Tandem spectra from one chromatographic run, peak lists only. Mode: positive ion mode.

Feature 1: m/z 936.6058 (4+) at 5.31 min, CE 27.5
309.2790,100; 310.2839,19;
378.4855,16; 401.0588,13;
416.1816,21; 471.2367,14;
472.2409,31; 498.0008,14;
507.2854,15; 528.3069,33;
529.3077,16; 566.6707,16;
590.6870,16; 677.0496,18;
733.4205,22; 871.3521,17;
2333.7612,20; 3490.1655,18

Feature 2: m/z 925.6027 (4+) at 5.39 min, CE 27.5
254.3488,9; 309.2792,100;
310.2813,15; 409.2479,12;
495.8882,11; 509.2450,23;
550.1772,12; 691.8195,14;
3562.0068,17; 3566.2781,16

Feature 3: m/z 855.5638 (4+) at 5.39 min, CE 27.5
280.9470,7; 309.2790,100;
1592.4127,12; 1986.7865,11

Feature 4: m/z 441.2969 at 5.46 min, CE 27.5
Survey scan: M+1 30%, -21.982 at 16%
91.9505,26; 136.8923,9;
254.8072,9; 270.2062,8;
315.1575,24; 324.6590,10;
441.2964,100

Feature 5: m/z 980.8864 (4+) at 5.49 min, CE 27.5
309.2796,100; 310.2842,21;
346.4701,8; 416.8475,8;
693.8940,10; 911.9176,9;
1370.2120,11; 1596.7336,12;
1899.1067,12

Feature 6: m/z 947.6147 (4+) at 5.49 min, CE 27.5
309.2793,100; 310.2839,17;
324.0269,10; 1115.9618,13;
1552.6732,17; 2647.2820,19

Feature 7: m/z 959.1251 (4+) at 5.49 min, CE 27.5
283.1768,8; 309.2792,100;
310.2841,21; 603.8948,9

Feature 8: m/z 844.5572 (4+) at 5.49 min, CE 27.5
260.4263,7; 297.7131,8;
309.2795,100; 310.2846,20;
357.6774,10; 651.2031,11;
949.4448,11; 3254.6125,13

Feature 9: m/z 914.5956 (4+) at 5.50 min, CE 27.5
301.7480,11; 309.2797,100;
310.2833,17

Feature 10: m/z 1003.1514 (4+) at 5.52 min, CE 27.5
309.2795,100; 310.2846,21;
320.8025,9; 371.2315,7;
400.4577,8; 1549.5878,10;
2745.9214,13

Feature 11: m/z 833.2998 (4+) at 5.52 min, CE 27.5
309.2802,100; 310.2813,14;
328.2567,8; 429.4474,9;
582.8198,12; 848.4208,12;
1429.3326,13; 3279.3655,14

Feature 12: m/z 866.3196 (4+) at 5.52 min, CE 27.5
259.2851,11; 309.2793,100;
310.2844,24; 312.3009,10;
560.6277,12; 661.7744,13;
883.4231,12; 979.2661,12

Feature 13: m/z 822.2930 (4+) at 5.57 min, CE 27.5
309.2796,100; 310.2833,14;
448.0413,10; 492.6144,10;
556.4827,10; 675.1223,9;
824.2573,11; 1874.8336,13;
2266.3015,13; 2637.2639,18

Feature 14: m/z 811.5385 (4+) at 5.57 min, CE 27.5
309.2793,100; 310.2827,16;
321.9883,8; 719.3193,10;
2143.3462,14; 2529.2202,12

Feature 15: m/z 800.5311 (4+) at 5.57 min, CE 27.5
309.2795,100; 310.2838,11;
364.7154,11; 380.8512,11;
782.5632,12; 991.5396,13;
1170.2080,15

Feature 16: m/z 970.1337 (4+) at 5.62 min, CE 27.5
283.1755,8; 288.8586,8;
290.5531,8; 309.2797,100;
310.2828,18; 332.6656,8;
347.4800,8; 352.2855,8;
1129.3442,10; 1289.1293,10;
1361.5416,13; 2476.6182,13

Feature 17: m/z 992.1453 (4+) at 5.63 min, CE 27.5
309.2798,100; 310.2828,13;
503.2325,14; 639.4589,12;
1096.4200,13; 1466.0916,12

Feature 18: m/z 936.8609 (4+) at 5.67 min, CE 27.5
283.2990,7; 309.2790,100;
310.2821,16; 341.6682,9;
371.2291,11; 1200.8309,11;
1834.2758,13; 2165.5217,14;
2565.8374,14; 3097.9175,16;
3394.9771,14

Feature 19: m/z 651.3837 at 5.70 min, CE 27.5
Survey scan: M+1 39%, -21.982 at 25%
62.8911,9; 91.9500,23;
115.0313,9; 124.0884,10;
145.9621,10; 146.1228,11;
184.0740,94; 185.0771,15;
201.0193,10; 283.7103,10;
651.3876,100

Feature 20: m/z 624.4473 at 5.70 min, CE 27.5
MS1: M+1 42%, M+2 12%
83.8671,21; 91.9533,100;
95.0691,22; 95.9309,29;
97.1140,23; 119.9418,25;
127.1439,26; 401.3645,25;
432.3147,26; 529.2260,28

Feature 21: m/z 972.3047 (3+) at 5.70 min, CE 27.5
282.4358,22; 307.2654,25;
309.2808,100; 449.7684,23;
1220.6183,32; 1571.7070,39;
1594.3434,30; 1956.4188,35;
2561.9910,36

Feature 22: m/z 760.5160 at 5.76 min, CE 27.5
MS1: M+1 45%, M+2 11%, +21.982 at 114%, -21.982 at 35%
148.0043,100; 395.2580,5;
484.2499,3; 502.2607,20;
520.2693,4

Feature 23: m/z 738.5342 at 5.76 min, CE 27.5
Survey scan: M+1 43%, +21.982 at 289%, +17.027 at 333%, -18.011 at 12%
52.9825,20; 54.0380,17;
91.9499,100; 129.9342,20;
487.4317,55; 611.4283,36;
717.3411,29

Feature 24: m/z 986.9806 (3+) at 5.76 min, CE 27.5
204.1019,9; 227.1627,9;
231.9239,9; 242.2085,9;
307.2628,19; 309.2805,58;
509.2496,22; 674.4983,17;
732.8232,14; 782.5009,100;
783.5060,18; 1174.6892,15;
1968.7108,15; 2050.7097,17;
2168.7678,20; 2402.3938,19

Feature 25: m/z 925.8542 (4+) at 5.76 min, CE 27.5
254.2831,8; 257.2314,8;
257.2829,12; 309.2794,100;
310.2820,13; 337.2747,31;
365.0020,11; 421.0843,10;
469.3958,12; 782.4971,19;
854.1363,13; 993.0867,12;
1592.2207,22; 2441.3352,16;
3376.0278,18

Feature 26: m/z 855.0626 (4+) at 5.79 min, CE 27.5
309.2798,100; 310.2825,15;
450.9898,12; 516.7271,12;
575.8848,15; 651.3862,16;
744.3615,15; 1080.5192,14;
1737.5470,16; 2260.0002,16;
2720.9402,17

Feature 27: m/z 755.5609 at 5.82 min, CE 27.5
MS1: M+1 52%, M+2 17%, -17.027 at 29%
91.9487,100; 91.9546,69;
96.0911,42; 142.1227,49;
272.7419,58

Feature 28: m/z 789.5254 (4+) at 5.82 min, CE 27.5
218.6918,6; 247.7449,6;
309.2794,100; 310.2840,17;
437.6467,7; 730.5057,12;
1030.5902,8; 1086.0820,9;
1257.3658,9; 1763.3846,9;
1996.1422,10

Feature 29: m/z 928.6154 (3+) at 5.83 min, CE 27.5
307.2614,15; 309.2806,100;
310.2833,19; 378.6111,16

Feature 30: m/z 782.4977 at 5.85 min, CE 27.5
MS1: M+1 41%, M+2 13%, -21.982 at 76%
59.9202,4; 89.0601,10;
91.9524,17; 133.0865,5;
169.0126,5; 184.0738,32;
260.0015,5; 383.4040,5;
543.5952,6; 543.6866,6;
782.5004,100

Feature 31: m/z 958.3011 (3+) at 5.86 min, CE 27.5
218.8879,6; 307.2643,8;
309.2796,100; 310.2840,21;
327.5118,7; 713.0395,9;
1262.2910,9; 1416.5342,9;
1435.2285,9; 1654.8303,11;
1793.8528,12

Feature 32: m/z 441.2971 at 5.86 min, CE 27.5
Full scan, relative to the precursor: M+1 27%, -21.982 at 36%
58.9071,8; 71.0731,7;
91.9487,28; 91.9549,20;
174.9111,10; 227.9514,8;
441.2992,100

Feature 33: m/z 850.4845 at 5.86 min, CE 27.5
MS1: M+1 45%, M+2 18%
89.0599,33; 91.9534,43;
150.1422,11; 162.1341,12;
184.0742,15; 191.1861,13;
199.2368,13; 213.9150,11;
309.2798,25; 335.8618,12;
508.9370,16; 509.0223,17;
674.4724,14; 756.3707,14;
782.4974,100

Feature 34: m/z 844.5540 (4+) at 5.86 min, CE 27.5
304.6620,7; 309.2792,100;
310.2829,15; 326.6694,8;
353.3123,8; 361.8120,8;
380.7516,7; 465.2420,10;
471.2144,8; 661.4811,37;
785.4760,30; 822.4177,9;
844.5558,10; 1587.4232,10

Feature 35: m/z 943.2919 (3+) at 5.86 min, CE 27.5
216.6559,12; 229.5569,10;
307.2625,22; 309.2792,100;
310.2828,21; 680.7866,15;
792.1139,15

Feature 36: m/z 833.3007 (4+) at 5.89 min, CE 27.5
246.3942,7; 309.2805,100;
310.2848,11; 435.4348,12;
1516.6868,12; 2706.1721,13

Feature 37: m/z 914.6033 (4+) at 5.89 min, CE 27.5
265.7938,8; 309.2799,100;
310.2830,21; 389.1844,11;
390.7802,13; 606.6938,12;
705.3709,12; 968.4156,13;
2597.8096,16; 2908.5884,16

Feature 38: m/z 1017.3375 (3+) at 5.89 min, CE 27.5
224.3574,7; 309.2800,100;
310.2835,18; 379.2713,10;
401.2965,9; 820.2460,11;
1134.3995,12

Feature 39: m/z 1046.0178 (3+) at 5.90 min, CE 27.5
309.2797,100; 310.2821,21;
335.2531,12; 404.2020,12;
424.7322,13; 933.1193,19;
1067.8932,16; 1127.6862,17;
1173.4038,18; 1403.2815,17;
2325.8696,20; 3049.0916,18

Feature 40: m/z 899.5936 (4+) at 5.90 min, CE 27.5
264.5597,8; 309.2789,100;
310.2834,31; 381.2332,10;
429.1585,10; 479.8917,9;
507.2775,9; 532.5438,9;
1972.7607,12; 2827.6489,15;
3326.0085,14

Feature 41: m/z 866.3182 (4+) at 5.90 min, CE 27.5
309.2798,100; 310.2839,10;
752.2053,13; 801.7857,13;
1239.1915,16; 3393.8088,15

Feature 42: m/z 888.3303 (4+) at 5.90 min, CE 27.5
265.0847,12; 309.2793,100;
351.8605,14; 592.0065,17;
1449.6180,17; 2415.2432,20

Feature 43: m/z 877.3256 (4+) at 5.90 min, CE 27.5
309.2798,100; 378.0499,18;
518.9538,17; 673.4677,22;
2051.9451,22; 2083.8730,21;
2144.4536,22; 3185.1001,20

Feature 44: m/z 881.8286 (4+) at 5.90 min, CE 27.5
309.2784,100; 310.2820,31;
1235.7955,24; 1462.8033,21;
2835.8813,28

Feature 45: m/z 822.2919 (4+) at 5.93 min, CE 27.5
265.6102,7; 283.1793,10;
309.2797,100; 310.2824,20;
461.0772,8; 530.5720,9;
763.4852,14; 884.8720,9;
1364.4624,11; 1545.1671,11

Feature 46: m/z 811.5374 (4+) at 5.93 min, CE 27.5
275.7891,6; 277.0672,6;
309.2792,100; 310.2841,20;
779.0354,9; 818.9576,9;
1419.6743,9; 3224.5671,11

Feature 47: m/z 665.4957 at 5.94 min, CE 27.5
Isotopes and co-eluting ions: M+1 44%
91.9475,11; 91.9537,25;
136.0229,6; 148.0475,7;
183.8571,7; 345.9696,7;
409.2548,11; 596.4879,8;
665.4999,100

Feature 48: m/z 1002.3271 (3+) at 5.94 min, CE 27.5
249.5471,8; 309.2800,100;
310.2850,20; 551.5427,9;
1118.3743,11; 1189.5288,10;
2941.5593,12

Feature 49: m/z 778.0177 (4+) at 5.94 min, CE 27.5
247.5154,10; 259.2747,7;
282.8864,9; 283.2639,9;
301.9029,8; 309.2792,100;
310.2827,22; 430.8765,9;
469.6933,10; 587.5967,10;
710.1190,11; 2370.2671,13;
2437.7874,14; 2529.0854,15;
2550.1145,12

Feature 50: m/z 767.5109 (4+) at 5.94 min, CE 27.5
213.2286,8; 309.2797,100;
310.2842,19; 394.9215,9;
540.9183,10; 699.4816,12;
702.6607,10; 825.1799,10;
934.7258,11; 2151.0173,14;
2413.9697,14

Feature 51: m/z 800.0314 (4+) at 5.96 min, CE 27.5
234.2090,6; 264.3604,8;
275.1824,7; 309.2794,100;
310.2829,19; 547.8223,9;
823.0964,10; 891.1039,11;
1593.7072,12

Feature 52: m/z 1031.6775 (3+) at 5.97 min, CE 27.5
216.5974,7; 241.8748,8;
258.5815,7; 275.9711,7;
309.2795,100; 310.2837,9;
413.4201,8; 423.2796,8;
541.6625,8; 617.1564,8;
804.8135,9; 925.6351,10

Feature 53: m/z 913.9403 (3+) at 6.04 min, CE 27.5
227.9549,12; 283.1767,12;
309.2793,100; 310.2845,17;
405.5161,12; 1423.3457,17;
2724.3259,20

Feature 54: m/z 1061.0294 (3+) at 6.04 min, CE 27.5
235.1187,13; 309.2801,100;
310.2838,13; 345.6766,13;
396.2664,15; 669.6102,16;
882.6238,16; 930.4130,19;
1015.6371,18; 2085.0149,22;
3164.0347,30

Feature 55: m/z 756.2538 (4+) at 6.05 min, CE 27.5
287.4778,15; 309.2788,100;
310.2812,21; 518.3306,21;
1196.7729,22; 1604.9711,27

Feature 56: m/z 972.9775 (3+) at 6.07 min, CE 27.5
236.3611,5; 261.0814,5;
279.4421,5; 309.2796,100;
310.2822,13; 394.3737,6;
409.2519,5; 413.8508,6;
674.5208,7; 731.8745,6;
1052.6548,7; 2112.3047,8

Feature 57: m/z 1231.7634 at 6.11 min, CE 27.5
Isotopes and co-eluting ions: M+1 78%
87.8908,9; 91.9485,9;
91.9533,23; 442.0659,11;
573.8000,14; 597.2318,15;
613.0501,11; 1231.7709,100

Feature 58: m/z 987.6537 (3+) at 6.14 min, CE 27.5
309.2793,100; 310.2838,10;
554.2205,6; 914.3168,8;
918.9825,7; 1228.2802,7

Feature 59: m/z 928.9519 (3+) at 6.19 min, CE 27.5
248.7439,6; 309.2794,100;
309.3114,12; 310.2824,23;
1651.5879,10; 2318.0068,13

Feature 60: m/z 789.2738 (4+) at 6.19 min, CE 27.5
223.4390,10; 257.6826,11;
294.3829,10; 309.2801,100;
310.2834,14; 487.8890,12;
504.0740,12; 890.1396,13;
2440.8789,15

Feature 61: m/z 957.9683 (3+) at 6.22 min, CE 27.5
246.1408,3; 252.3102,4;
283.1735,4; 296.8777,4;
309.2794,100; 310.2835,18;
324.3851,3; 379.9505,4;
488.8806,4; 531.2749,5;
531.7315,4; 543.8598,5;
932.4018,6; 1677.7747,5;
2451.0569,6

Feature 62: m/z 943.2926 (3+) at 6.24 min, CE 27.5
309.2796,100; 310.2848,15;
332.2919,6; 907.3343,7;
1375.7006,9; 1468.8715,7

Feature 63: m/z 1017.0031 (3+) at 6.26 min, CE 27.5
309.2796,100; 310.2834,13;
468.5876,7; 679.4930,9

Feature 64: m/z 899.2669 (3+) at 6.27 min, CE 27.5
192.5024,8; 205.5207,10;
238.9675,10; 309.2799,100;
310.2839,14; 445.5063,13;
560.2546,11; 746.8138,13;
1981.7686,15

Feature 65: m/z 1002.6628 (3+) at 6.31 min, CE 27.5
309.2794,100; 310.2821,14;
456.7039,5; 623.6232,6;
731.2234,5; 745.5161,6;
1297.4308,6; 2890.4399,7

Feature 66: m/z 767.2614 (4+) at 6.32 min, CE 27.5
218.9244,13; 297.4198,15;
309.2793,100; 326.7436,16;
342.2201,16; 370.2154,17;
390.3750,17; 488.9946,18;
651.2476,20; 1100.1448,20;
2550.6025,29

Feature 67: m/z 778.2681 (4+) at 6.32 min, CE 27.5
309.2803,100; 331.6121,15;
392.1396,16; 460.7766,18;
711.5089,20; 1406.8104,19;
1650.4897,19; 1675.7753,19;
1759.1293,25; 2337.1489,23

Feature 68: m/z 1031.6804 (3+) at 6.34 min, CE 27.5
229.2201,9; 292.6735,12;
309.2795,100; 310.2848,13;
318.8674,14; 427.8199,14;
547.5524,18; 583.2163,13;
689.3953,14; 759.0250,14;
931.1047,16

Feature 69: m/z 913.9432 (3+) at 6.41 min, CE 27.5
218.9154,4; 237.7978,5;
309.2796,100; 310.2836,16;
351.9219,5; 353.0062,5;
379.8698,5; 474.3364,5;
707.1840,6; 732.0920,7;
820.1718,7; 967.2642,6;
1057.5725,6; 1213.9510,7;
2326.8188,9

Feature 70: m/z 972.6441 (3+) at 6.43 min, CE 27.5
233.7239,4; 293.8201,5;
309.2795,100; 310.2836,17;
355.7936,5; 380.8745,5;
405.2528,5; 425.7864,5;
1057.9841,7; 1346.9979,7;
2690.4019,8; 2706.7170,8

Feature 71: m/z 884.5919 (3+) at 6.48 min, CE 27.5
265.8038,8; 309.2801,100;
310.2836,12; 507.6396,9;
518.4825,8; 662.3892,10;
955.5790,10

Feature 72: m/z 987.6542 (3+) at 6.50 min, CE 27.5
239.5411,7; 249.2734,6;
286.9760,7; 302.9099,6;
309.2802,100; 310.2818,20;
583.5064,8; 639.2503,10;
1313.2260,9; 1484.3795,11;
1560.0530,10; 1929.3617,11

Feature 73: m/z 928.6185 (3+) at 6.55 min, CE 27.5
273.5318,5; 309.2794,100;
310.2831,15; 552.7078,6;
795.1663,7; 832.8558,7;
1430.3977,6

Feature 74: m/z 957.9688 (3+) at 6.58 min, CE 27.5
309.2795,100; 310.2823,15;
362.5963,6; 547.4758,6;
603.1488,6; 2077.0317,8

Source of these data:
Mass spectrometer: Thermo Q Exactive Orbitrap
Study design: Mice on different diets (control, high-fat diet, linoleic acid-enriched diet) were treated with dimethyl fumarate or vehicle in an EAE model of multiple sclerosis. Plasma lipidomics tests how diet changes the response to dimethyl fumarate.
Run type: pooled QC
Sample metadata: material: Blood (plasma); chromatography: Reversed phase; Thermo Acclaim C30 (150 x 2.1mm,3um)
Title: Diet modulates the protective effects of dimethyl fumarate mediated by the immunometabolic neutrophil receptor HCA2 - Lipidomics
